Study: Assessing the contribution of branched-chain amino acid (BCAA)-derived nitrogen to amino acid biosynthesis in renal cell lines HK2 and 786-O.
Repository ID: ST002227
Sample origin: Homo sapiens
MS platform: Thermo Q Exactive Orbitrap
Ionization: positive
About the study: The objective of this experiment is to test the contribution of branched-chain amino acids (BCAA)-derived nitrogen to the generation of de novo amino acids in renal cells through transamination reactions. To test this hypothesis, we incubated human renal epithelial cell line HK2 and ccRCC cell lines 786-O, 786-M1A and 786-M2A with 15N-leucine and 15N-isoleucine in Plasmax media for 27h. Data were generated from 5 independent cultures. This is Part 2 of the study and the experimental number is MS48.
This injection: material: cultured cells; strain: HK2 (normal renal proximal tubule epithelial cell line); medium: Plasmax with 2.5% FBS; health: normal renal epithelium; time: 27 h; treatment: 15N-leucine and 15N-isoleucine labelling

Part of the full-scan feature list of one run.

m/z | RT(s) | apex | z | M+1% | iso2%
171.112 | 111 | 1.3e7 | - | - | -
104.070 | 111 | 9.8e6 | 1 | 4 | -
194.084 | 111 | 7.7e6 | 1 | 7 | 5
216.066 | 111 | 1.7e6 | - | - | -
234.076 | 112 | 1.0e7 | 1 | 7 | 5
311.178 | 112 | 2.7e6 | 1 | 30 | -
141.113 | 112 | 2.2e6 | 1 | 7 | -
232.154 | 114 | 2.2e7 | 1 | 12 | 1
111.066 | 114 | 1.8e6 | - | - | -
370.354 | 115 | 1.4e6 | - | - | -
146.165 | 116 | 2.4e6 | 1 | 7 | -
100.112 | 116 | 1.8e6 | - | - | -
114.091 | 124 | 7.3e6 | 1 | 7 | -
326.377 | 127 | 2.9e6 | 1 | 22 | 3
128.953 | 139 | 1.6e6 | - | - | -
118.086 | 143 | 1.7e6 | - | - | -
233.914 | 153 | 1.9e6 | - | - | -
235.912 | 153 | 1.6e6 | 1 | 6 | 24
83.060 | 155 | 2.3e6 | - | - | -
233.095 | 157 | 2.2e6 | 1 | 11 | 4
326.377 | 158 | 4.7e7 | 1 | 23 | 3
110.065 | 158 | 4.2e7 | 1 | 7 | -
162.058 | 158 | 3.3e7 | 1 | 6 | 4
219.079 | 158 | 1.4e7 | 1 | 7 | 4
239.138 | 158 | 1.3e7 | 1 | 13 | -
123.096 | 158 | 1.1e7 | 1 | 8 | 4
148.042 | 158 | 1.1e7 | 1 | 5 | 4
205.063 | 158 | 7.7e6 | 1 | 9 | -
261.120 | 158 | 6.5e6 | 1 | 13 | -
124.087 | 158 | 5.4e6 | 1 | 7 | 5
298.096 | 158 | 5.4e6 | 1 | 8 | 4
355.062 | 158 | 4.5e6 | 1 | 22 | -
101.071 | 158 | 3.4e6 | 1 | 4 | -
413.149 | 158 | 2.5e6 | - | - | -
229.060 | 158 | 2.4e6 | 1 | 15 | -
184.090 | 158 | 2.4e6 | - | - | -
158.153 | 158 | 2.0e6 | 1 | 11 | -
314.180 | 158 | 2.0e6 | - | - | -
270.154 | 158 | 1.8e6 | - | - | -
229.154 | 158 | 1.7e6 | - | - | -
145.031 | 158 | 1.7e6 | - | - | -
253.127 | 158 | 1.6e6 | - | - | -
185.096 | 159 | 6.1e7 | 1 | 10 | 1
332.330 | 159 | 1.0e7 | 1 | 25 | 3
123.055 | 159 | 6.4e6 | 1 | 7 | -
146.027 | 159 | 4.1e6 | 1 | 7 | 4
271.074 | 159 | 3.4e6 | 1 | 12 | 5
209.101 | 159 | 2.6e6 | 1 | 8 | -
196.063 | 159 | 2.3e6 | - | - | -
207.078 | 159 | 1.7e6 | - | - | -
109.058 | 159 | 1.6e6 | - | - | -
121.039 | 159 | 1.5e6 | - | - | -
139.050 | 159 | 1.5e6 | - | - | -
342.372 | 159 | 1.5e6 | 1 | 26 | -
167.092 | 159 | 1.4e6 | - | - | -
118.086 | 160 | 7.8e6 | 1 | 6 | -
246.169 | 160 | 4.3e6 | 1 | 13 | -
234.076 | 163 | 2.8e6 | 1 | 9 | 5
150.112 | 169 | 1.6e6 | 1 | 7 | -
134.027 | 169 | 1.6e6 | 1 | 5 | -
304.299 | 171 | 1.8e7 | 1 | 23 | 2
191.048 | 171 | 1.9e6 | 1 | 10 | -
220.117 | 173 | 1.1e8 | 1 | 10 | 1
232.153 | 173 | 7.8e7 | 1 | 13 | 1
242.099 | 173 | 2.2e7 | 1 | 9 | 1
202.107 | 173 | 2.0e6 | 1 | 8 | -
111.066 | 173 | 1.5e6 | - | - | -
83.060 | 175 | 2.1e6 | - | - | -
101.071 | 175 | 1.4e6 | - | - | -
305.123 | 176 | 1.5e6 | 1 | 15 | -
83.060 | 179 | 2.0e6 | - | - | -
83.060 | 184 | 2.2e6 | - | - | -
245.094 | 184 | 1.8e6 | 1 | 10 | 4
111.066 | 184 | 1.6e6 | - | - | -
104.070 | 188 | 4.9e6 | - | - | -
268.103 | 188 | 1.9e6 | 1 | 9 | -
101.071 | 188 | 1.5e6 | - | - | -
83.060 | 195 | 1.9e6 | - | - | -
101.071 | 195 | 1.5e6 | - | - | -
136.048 | 199 | 4.3e6 | - | - | -
136.061 | 199 | 1.5e6 | - | - | -
218.138 | 204 | 3.8e7 | 1 | 11 | 1
249.106 | 206 | 1.8e6 | 1 | 10 | -
114.066 | 207 | 2.0e8 | 1 | 4 | -
227.124 | 207 | 1.6e7 | 1 | 9 | -
136.048 | 207 | 7.0e6 | 1 | 6 | -
115.063 | 207 | 2.1e6 | 1 | 7 | -
124.087 | 207 | 2.0e6 | - | - | -
104.070 | 208 | 2.9e6 | - | - | -
101.071 | 208 | 1.7e6 | - | - | -
210.133 | 212 | 2.8e7 | 1 | 8 | 1
114.091 | 213 | 2.5e6 | - | - | -
189.073 | 216 | 4.0e6 | 1 | 7 | -
166.086 | 218 | 5.1e7 | 1 | 10 | -
120.080 | 218 | 1.9e7 | 1 | 8 | -
194.084 | 220 | 3.6e6 | - | - | -
103.054 | 220 | 1.4e6 | 1 | 9 | -
213.098 | 221 | 1.5e6 | - | - | -
104.070 | 233 | 5.0e6 | - | - | -
114.091 | 234 | 2.8e6 | - | - | -
83.060 | 234 | 2.3e6 | - | - | -
101.071 | 234 | 1.6e6 | - | - | -
104.070 | 244 | 3.2e6 | - | - | -
124.087 | 244 | 2.1e6 | - | - | -
119.089 | 244 | 1.9e6 | - | - | -
119.089 | 248 | 3.0e6 | - | - | -
87.093 | 249 | 2.6e6 | 1 | 6 | -
83.060 | 249 | 2.2e6 | - | - | -
133.098 | 250 | 3.0e7 | 1 | 6 | -
132.101 | 252 | 2.7e7 | 1 | 0 | 7
104.070 | 252 | 4.6e6 | - | - | -
87.093 | 253 | 3.0e6 | - | - | -
114.091 | 253 | 2.6e6 | - | - | -
162.075 | 254 | 1.2e7 | 1 | 7 | 1
130.049 | 254 | 1.7e6 | 1 | 3 | -
204.122 | 255 | 3.2e8 | 1 | 10 | 1
163.072 | 255 | 2.3e6 | 1 | 7 | -
84.044 | 257 | 1.4e6 | - | - | -
204.112 | 258 | 2.8e6 | 1 | 6 | -
118.081 | 258 | 2.4e6 | - | - | -
204.130 | 258 | 1.6e6 | - | - | -
84.044 | 262 | 1.4e6 | - | - | -
118.092 | 263 | 1.8e6 | - | - | -
118.086 | 266 | 6.1e8 | 1 | 5 | -
83.060 | 266 | 2.5e6 | - | - | -
127.072 | 266 | 2.3e6 | - | - | -
101.071 | 266 | 2.0e6 | - | - | -
119.083 | 267 | 2.4e6 | - | - | -
235.164 | 268 | 3.0e6 | 1 | 10 | -
118.086 | 269 | 5.8e8 | - | - | -
86.096 | 271 | 2.7e6 | - | - | -
124.087 | 272 | 2.3e6 | - | - | -
87.093 | 273 | 2.2e6 | 1 | 8 | -
86.096 | 275 | 3.0e6 | - | - | -
119.089 | 276 | 2.8e7 | - | - | -
248.148 | 281 | 7.8e6 | 1 | 12 | 2
133.031 | 281 | 3.1e6 | - | - | -
101.071 | 281 | 1.6e6 | 1 | 7 | -
83.060 | 282 | 2.3e6 | - | - | -
150.058 | 286 | 1.3e7 | 1 | 6 | 5
133.031 | 286 | 3.4e6 | 1 | 6 | 4
139.050 | 287 | 1.4e6 | 1 | 7 | -
83.060 | 290 | 2.1e6 | - | - | -
101.071 | 298 | 1.4e6 | - | - | -
205.096 | 305 | 3.7e7 | 1 | 12 | 1
188.070 | 305 | 2.5e7 | 1 | 12 | 1
234.076 | 305 | 4.4e6 | - | - | -
104.070 | 307 | 5.7e6 | 1 | 5 | -
101.071 | 307 | 1.6e6 | - | - | -
114.091 | 308 | 2.8e6 | - | - | -
159.091 | 308 | 1.7e6 | - | - | -
83.060 | 318 | 2.0e6 | - | - | -
143.162 | 323 | 1.7e6 | 1 | 5 | -
142.159 | 324 | 1.7e7 | 1 | 0 | 1
83.060 | 327 | 2.1e6 | - | - | -
111.066 | 332 | 1.7e6 | 1 | 5 | -
128.143 | 339 | 1.7e6 | 1 | 10 | -
80.131 | 340 | 4.5e6 | - | - | -
166.107 | 342 | 3.8e6 | 1 | 7 | -
171.112 | 344 | 6.4e6 | 1 | 10 | -
83.060 | 344 | 2.4e6 | - | - | -
125.130 | 344 | 1.7e6 | - | - | -
101.071 | 346 | 1.6e6 | - | - | -
118.086 | 347 | 3.0e7 | 1 | 6 | 1
119.083 | 347 | 3.2e6 | 1 | 6 | -
194.084 | 350 | 7.5e6 | - | - | -
126.136 | 351 | 8.5e7 | 1 | 6 | 1
80.131 | 351 | 1.0e7 | 1 | 5 | -
125.130 | 351 | 2.2e6 | - | - | -
167.162 | 351 | 1.6e6 | 1 | 10 | -
364.267 | 351 | 1.5e6 | 1 | 23 | -
190.107 | 352 | 2.9e6 | - | - | -
124.087 | 355 | 2.2e6 | - | - | -
170.092 | 356 | 5.1e6 | 1 | 9 | -
130.159 | 356 | 2.7e6 | 1 | 9 | -
116.070 | 361 | 3.4e8 | - | - | -
83.060 | 362 | 2.4e6 | - | - | -
124.087 | 365 | 2.3e6 | - | - | -
116.084 | 369 | 3.1e6 | - | - | -
116.059 | 369 | 2.0e6 | - | - | -
116.057 | 371 | 2.9e6 | - | - | -
116.055 | 372 | 2.1e6 | - | - | -
116.083 | 375 | 3.4e6 | 1 | 7 | 33
116.106 | 375 | 1.7e6 | - | - | -
116.077 | 375 | 1.7e6 | - | - | -
354.201 | 375 | 1.5e6 | - | - | -
116.066 | 376 | 6.6e6 | - | - | -
116.036 | 376 | 2.5e6 | - | - | -
116.078 | 376 | 1.4e6 | - | - | -
309.147 | 376 | 1.3e6 | - | - | -
116.075 | 377 | 6.9e6 | 1 | 5 | 54
116.063 | 377 | 1.6e6 | - | - | -
157.097 | 379 | 4.4e6 | 1 | 10 | -
116.070 | 380 | 9.0e8 | 1 | 6 | -
231.133 | 380 | 2.9e6 | 1 | 15 | -
117.067 | 381 | 5.5e7 | 1 | 5 | 1
160.034 | 381 | 1.7e6 | - | - | -
116.066 | 382 | 6.9e6 | - | - | -
327.157 | 382 | 6.4e6 | 1 | 12 | 5
194.047 | 382 | 2.1e6 | - | - | -
